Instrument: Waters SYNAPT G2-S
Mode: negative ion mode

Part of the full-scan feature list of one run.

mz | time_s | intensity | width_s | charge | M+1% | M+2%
707.130 | 150 | 5.8e2 | 5 | - | - | -
513.107 | 150 | 5.2e2 | 9 | - | - | -
433.172 | 150 | 4.2e2 | 16 | - | - | -
373.152 | 150 | 4.0e2 | 12 | - | - | -
157.013 | 150 | 2.8e2 | 4 | - | - | -
625.177 | 150 | 2.5e2 | 7 | - | - | -
456.157 | 151 | 3.8e3 | 4 | - | - | -
290.106 | 151 | 3.4e3 | 4 | - | - | -
229.145 | 151 | 2.7e3 | 3 | - | - | -
677.119 | 151 | 2.3e3 | 4 | - | - | -
195.103 | 151 | 2.0e3 | 3 | - | - | -
605.096 | 151 | 1.9e3 | 4 | - | - | -
149.024 | 151 | 1.8e3 | 4 | - | - | -
260.060 | 151 | 1.4e3 | 6 | - | - | -
453.080 | 151 | 1.3e3 | 5 | - | - | -
144.045 | 151 | 9.2e2 | 4 | - | - | -
131.036 | 151 | 8.2e2 | 9 | - | - | -
699.098 | 151 | 7.6e2 | 4 | - | - | -
537.160 | 151 | 7.2e2 | 8 | - | - | -
399.040 | 151 | 6.8e2 | 19 | - | - | -
887.191 | 151 | 6.2e2 | 4 | - | - | -
147.045 | 151 | 5.2e2 | 9 | - | - | -
301.039 | 151 | 4.0e2 | 10 | - | - | -
512.061 | 151 | 2.4e2 | 10 | - | - | -
371.135 | 152 | 2.7e3 | 4 | - | - | -
535.109 | 152 | 1.9e3 | 4 | 1 | 23 | -
127.076 | 152 | 1.5e3 | 5 | - | - | -
318.101 | 152 | 1.3e3 | 7 | - | - | -
427.070 | 152 | 1.2e3 | 13 | - | - | -
351.070 | 152 | 9.2e2 | 8 | - | - | -
235.118 | 152 | 8.1e2 | 6 | - | - | -
835.301 | 152 | 7.8e2 | 4 | - | - | -
134.036 | 152 | 7.4e2 | 12 | - | - | -
345.040 | 152 | 7.0e2 | 13 | - | - | -
270.008 | 152 | 6.0e2 | 26 | - | - | -
484.100 | 152 | 5.7e2 | 13 | - | - | -
411.130 | 152 | 5.4e2 | 6 | - | - | -
331.103 | 152 | 4.8e2 | 5 | - | - | -
401.109 | 152 | 4.7e2 | 6 | - | - | -
288.089 | 152 | 4.2e2 | 6 | - | - | -
289.166 | 152 | 3.8e2 | 15 | - | - | -
535.183 | 153 | 3.7e3 | 3 | - | - | -
124.040 | 153 | 3.2e3 | 5 | - | - | -
463.089 | 153 | 2.7e3 | 6 | - | - | -
337.038 | 153 | 2.3e3 | 32 | - | - | -
377.181 | 153 | 1.3e3 | 5 | - | - | -
334.132 | 153 | 1.2e3 | 8 | - | - | -
208.062 | 153 | 1.2e3 | 5 | - | - | -
301.177 | 153 | 7.1e2 | 4 | - | - | -
404.172 | 153 | 6.8e2 | 6 | - | - | -
171.065 | 153 | 6.7e2 | 6 | - | - | -
651.120 | 153 | 6.3e2 | 8 | - | - | -
287.056 | 153 | 5.4e2 | 31 | - | - | -
149.060 | 153 | 5.0e2 | 16 | - | - | -
595.131 | 154 | 2.8e3 | 5 | 1 | 28 | -
417.141 | 154 | 2.5e3 | 4 | - | - | -
241.108 | 154 | 2.1e3 | 4 | - | - | -
529.064 | 154 | 1.7e3 | 8 | - | - | -
311.072 | 154 | 7.8e2 | 11 | - | - | -
449.017 | 154 | 5.7e2 | 4 | - | - | -
433.207 | 154 | 5.3e2 | 16 | - | - | -
407.192 | 154 | 5.1e2 | 15 | - | - | -
445.174 | 154 | 3.3e2 | 10 | - | - | -
239.070 | 154 | 2.7e2 | 6 | - | - | -
332.117 | 156 | 2.2e3 | 6 | 1 | 17 | -
292.122 | 156 | 1.6e3 | 10 | - | - | -
669.203 | 156 | 1.1e3 | 5 | - | - | -
399.131 | 156 | 1.1e3 | 5 | - | - | -
387.130 | 156 | 1.0e3 | 6 | - | - | -
447.222 | 156 | 7.4e2 | 5 | - | - | -
373.115 | 156 | 6.6e2 | 6 | - | - | -
178.026 | 156 | 6.2e2 | 10 | - | - | -
349.150 | 157 | 2.6e3 | 6 | - | - | -
317.123 | 157 | 2.4e3 | 7 | 1 | 16 | -
337.151 | 157 | 2.0e3 | 6 | - | - | -
179.035 | 157 | 2.0e3 | 18 | - | - | -
417.086 | 157 | 1.2e3 | 4 | - | - | -
376.144 | 157 | 7.5e2 | 11 | - | - | -
209.081 | 157 | 4.8e2 | 10 | - | - | -
331.139 | 157 | 4.8e2 | 10 | - | - | -
262.987 | 157 | 4.1e2 | 5 | - | - | -
269.139 | 157 | 3.8e2 | 28 | - | - | -
351.018 | 157 | 2.3e2 | 10 | - | - | -
201.113 | 158 | 3.3e3 | 4 | - | - | -
253.051 | 158 | 3.1e3 | 4 | - | - | -
461.109 | 158 | 2.4e3 | 6 | 1 | 33 | -
591.286 | 158 | 8.4e2 | 13 | - | - | -
413.145 | 158 | 8.3e2 | 6 | - | - | -
387.093 | 158 | 8.0e2 | 8 | - | - | -
183.102 | 158 | 6.9e2 | 9 | - | - | -
260.988 | 158 | 6.5e2 | 6 | - | - | -
139.040 | 158 | 6.4e2 | 15 | - | - | -
681.130 | 158 | 4.3e2 | 20 | - | - | -
155.108 | 158 | 3.0e2 | 16 | - | - | -
257.048 | 158 | 2.7e2 | 14 | - | - | -
107.050 | 159 | 2.4e3 | 4 | - | - | -
264.090 | 159 | 1.6e3 | 7 | - | - | -
431.193 | 159 | 1.5e3 | 4 | 1 | 29 | -
269.046 | 159 | 1.1e3 | 4 | - | - | -
402.044 | 159 | 1.1e3 | 15 | 1 | 25 | -
343.140 | 159 | 1.0e3 | 10 | - | - | -
259.994 | 159 | 1.0e3 | 14 | - | - | -
271.155 | 159 | 9.6e2 | 5 | - | - | -
358.198 | 159 | 8.3e2 | 4 | - | - | -
447.094 | 159 | 5.9e2 | 4 | - | - | -
445.207 | 159 | 4.4e2 | 35 | - | - | -
338.041 | 159 | 4.1e2 | 31 | - | - | -
301.085 | 159 | 3.8e2 | 8 | - | - | -
228.124 | 160 | 2.9e3 | 3 | - | - | -
397.150 | 160 | 2.8e3 | 4 | 1 | 29 | -
419.135 | 160 | 1.8e3 | 3 | - | - | -
378.161 | 160 | 1.3e3 | 6 | - | - | -
309.145 | 160 | 1.1e3 | 4 | - | - | -
283.117 | 160 | 7.0e2 | 10 | - | - | -
141.055 | 160 | 6.8e2 | 4 | - | - | -
242.139 | 160 | 6.4e2 | 5 | - | - | -
383.134 | 160 | 5.7e2 | 8 | - | - | -
116.050 | 160 | 4.0e2 | 4 | - | - | -
417.010 | 160 | 3.1e2 | 12 | - | - | -
215.092 | 161 | 3.6e3 | 4 | 1 | 7 | -
241.108 | 161 | 3.0e3 | 4 | - | - | -
590.284 | 161 | 2.2e3 | 16 | - | - | -
333.155 | 161 | 1.8e3 | 5 | - | - | -
171.102 | 161 | 1.8e3 | 4 | - | - | -
378.156 | 161 | 1.1e3 | 5 | - | - | -
273.170 | 161 | 1.1e3 | 5 | - | - | -
187.097 | 161 | 1.1e3 | 5 | - | - | -
565.120 | 161 | 1.1e3 | 6 | - | - | -
358.127 | 161 | 1.0e3 | 4 | - | - | -
216.981 | 161 | 9.9e2 | 15 | - | - | -
245.139 | 161 | 8.8e2 | 7 | - | - | -
277.119 | 161 | 8.5e2 | 5 | - | - | -
197.081 | 161 | 5.9e2 | 12 | - | - | -
181.087 | 161 | 5.0e2 | 7 | - | - | -
262.111 | 161 | 4.1e2 | 4 | - | - | -
489.139 | 161 | 3.9e2 | 9 | - | - | -
665.172 | 162 | 2.7e3 | 5 | 1 | 30 | -
127.076 | 162 | 2.6e3 | 4 | - | - | -
171.066 | 162 | 1.5e3 | 4 | - | - | -
379.197 | 162 | 1.1e3 | 4 | - | - | -
145.065 | 162 | 1.1e3 | 4 | - | - | -
395.029 | 162 | 8.8e2 | 19 | - | - | -
358.095 | 162 | 7.4e2 | 3 | - | - | -
143.071 | 162 | 4.4e2 | 4 | - | - | -
357.119 | 162 | 4.3e2 | 10 | - | - | -
243.033 | 162 | 2.5e2 | 5 | - | - | -
371.134 | 163 | 4.0e3 | 4 | - | - | -
404.194 | 163 | 1.5e3 | 5 | - | - | -
231.123 | 163 | 9.4e2 | 4 | - | - | -
477.175 | 163 | 7.8e2 | 7 | - | - | -
427.163 | 163 | 2.4e2 | 8 | - | - | -
306.138 | 164 | 3.3e3 | 5 | - | - | -
549.162 | 164 | 2.3e3 | 5 | - | - | -
385.114 | 164 | 1.8e3 | 5 | - | - | -
418.208 | 164 | 1.5e3 | 3 | - | - | -
164.071 | 164 | 1.4e3 | 5 | - | - | -
162.023 | 164 | 1.2e3 | 5 | - | - | -
367.013 | 164 | 8.7e2 | 28 | - | - | -
261.134 | 164 | 7.3e2 | 9 | - | - | -
162.056 | 164 | 7.3e2 | 8 | - | - | -
593.071 | 164 | 3.6e2 | 15 | - | - | -
111.081 | 165 | 2.3e3 | 5 | - | - | -
242.013 | 165 | 1.8e3 | 12 | - | - | -
256.119 | 165 | 1.7e3 | 5 | - | - | -
320.117 | 165 | 1.2e3 | 8 | - | - | -
341.124 | 165 | 1.1e3 | 6 | - | - | -
215.128 | 165 | 6.2e2 | 8 | - | - | -
441.178 | 165 | 5.8e2 | 8 | - | - | -
166.057 | 165 | 3.6e2 | 7 | - | - | -
421.172 | 165 | 2.9e2 | 7 | - | - | -
307.140 | 167 | 2.2e3 | 6 | - | - | -
216.123 | 167 | 1.4e3 | 5 | - | - | -
137.024 | 167 | 7.9e2 | 6 | - | - | -
509.039 | 167 | 7.4e2 | 16 | - | - | -
257.013 | 167 | 5.2e2 | 20 | - | - | -
377.172 | 167 | 3.8e2 | 8 | - | - | -
277.002 | 167 | 3.8e2 | 29 | - | - | -
258.134 | 167 | 3.0e2 | 6 | - | - | -
378.158 | 168 | 1.8e3 | 5 | 1 | 39 | -
225.113 | 168 | 5.9e2 | 6 | - | - | -
369.116 | 168 | 5.7e2 | 7 | - | - | -
647.125 | 168 | 4.5e2 | 11 | - | - | -
699.110 | 168 | 3.8e2 | 7 | - | - | -
357.156 | 168 | 3.8e2 | 7 | - | - | -
125.024 | 168 | 2.1e2 | 10 | - | - | -
535.182 | 169 | 3.2e3 | 4 | 1 | 40 | -
405.176 | 169 | 1.3e3 | 6 | - | - | -
195.066 | 169 | 8.9e2 | 4 | - | - | -
429.177 | 169 | 8.6e2 | 6 | - | - | -
136.040 | 169 | 6.6e2 | 4 | - | - | -
626.148 | 169 | 6.1e2 | 6 | - | - | -
461.073 | 169 | 5.5e2 | 5 | - | - | -
687.162 | 169 | 2.8e2 | 12 | - | - | -
380.174 | 170 | 4.3e3 | 5 | 1 | 20 | -
255.066 | 170 | 3.7e3 | 4 | - | - | -
677.119 | 170 | 2.8e3 | 4 | - | - | -
666.089 | 170 | 1.7e3 | 4 | - | - | -
469.052 | 170 | 1.3e3 | 4 | - | - | -
392.138 | 170 | 7.8e2 | 4 | - | - | -
301.166 | 170 | 7.2e2 | 12 | - | - | -
